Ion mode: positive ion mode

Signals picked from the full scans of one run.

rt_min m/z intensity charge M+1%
15.41 581.589 2.9e1 - -
15.41 827.493 2.7e1 - -
15.41 631.595 2.6e1 - -
15.41 579.561 2.5e1 - -
15.42 512.516 3.5e1 - -
15.42 728.497 3.0e1 - -
15.42 520.488 3.0e1 - -
15.42 539.532 2.7e1 - -
15.42 508.484 4.6e1 - -
15.42 165.994 3.9e1 - -
15.42 635.613 2.6e1 - -
15.42 684.633 2.4e1 - -
15.43 383.275 7.2e1 - -
15.43 624.628 4.2e1 - -
15.43 505.259 4.1e1 - -
15.43 114.016 3.0e1 - -
15.43 532.492 2.6e1 - -
15.43 599.412 2.4e1 - -
15.44 596.610 5.3e1 - -
15.44 574.534 4.4e1 1 54
15.44 650.654 4.2e1 - -
15.44 731.430 3.2e1 - -
15.44 765.462 2.7e1 - -
15.45 538.531 6.1e1 - -
15.45 510.503 5.3e1 - -
15.45 648.641 4.5e1 - -
15.45 688.677 3.6e1 - -
15.45 509.283 3.0e1 - -
15.46 524.514 5.5e1 1 42
15.46 678.679 2.6e1 - -
15.46 384.280 2.1e1 - -
15.47 555.571 2.4e1 - -
15.47 592.579 5.8e1 - -
15.47 588.551 5.1e1 - -
15.47 453.777 2.7e1 - -
15.47 716.695 2.2e1 - -
15.47 388.282 2.1e1 - -
15.48 590.561 6.5e1 - -
15.48 536.520 5.5e1 - -
15.48 638.659 3.6e1 - -
15.48 314.276 3.1e1 - -
15.48 600.560 3.1e1 - -
15.48 581.585 2.8e1 - -
15.48 658.606 2.7e1 - -
15.48 556.581 2.4e1 - -
15.48 511.496 2.4e1 - -
15.49 334.308 9.0e1 1 30
15.49 624.645 3.9e1 - -
15.49 642.600 2.9e1 - -
15.49 549.510 2.6e1 - -
15.49 146.982 2.4e1 - -
15.49 714.689 2.2e1 - -
15.50 594.589 6.5e1 1 42
15.50 534.502 4.9e1 - -
15.50 554.569 4.8e1 - -
15.50 632.616 4.5e1 - -
15.50 602.560 4.4e1 - -
15.50 660.639 3.6e1 - -
15.50 496.482 3.3e1 - -
15.50 605.587 2.9e1 - -
15.50 652.670 2.8e1 - -
15.50 138.978 2.7e1 - -
15.51 423.310 5.3e1 - -
15.51 165.990 3.6e1 - -
15.51 597.626 2.5e1 - -
15.51 553.555 2.5e1 - -
15.51 561.515 2.4e1 - -
15.52 563.526 3.3e1 - -
15.52 575.528 2.6e1 - -
15.53 144.983 5.6e1 - -
15.53 567.569 4.1e1 - -
15.53 182.963 4.0e1 - -
15.53 549.516 3.2e1 - -
15.53 558.493 2.6e1 - -
15.53 273.164 2.2e1 - -
15.53 562.532 5.4e1 - -
15.53 608.615 5.1e1 - -
15.53 508.494 3.2e1 - -
15.53 607.586 2.9e1 - -
15.54 596.599 4.9e1 - -
15.54 526.530 4.8e1 1 53
15.54 498.501 3.2e1 - -
15.54 614.572 3.0e1 - -
15.55 548.509 6.0e1 - -
15.55 512.520 4.2e1 - -
15.55 532.478 3.1e1 - -
15.55 496.490 3.1e1 - -
15.55 485.283 2.3e1 - -
15.55 570.602 2.2e1 - -
15.55 629.178 2.1e1 - -
15.56 630.596 4.2e1 - -
15.56 586.531 3.0e1 - -
15.56 537.516 2.9e1 - -
15.56 521.483 2.3e1 - -
15.57 574.532 4.2e1 - -
15.57 638.657 3.9e1 - -
15.57 337.272 3.5e1 - -
15.57 603.559 3.4e1 - -
15.57 579.561 3.3e1 - -
15.58 474.316 5.4e1 - -
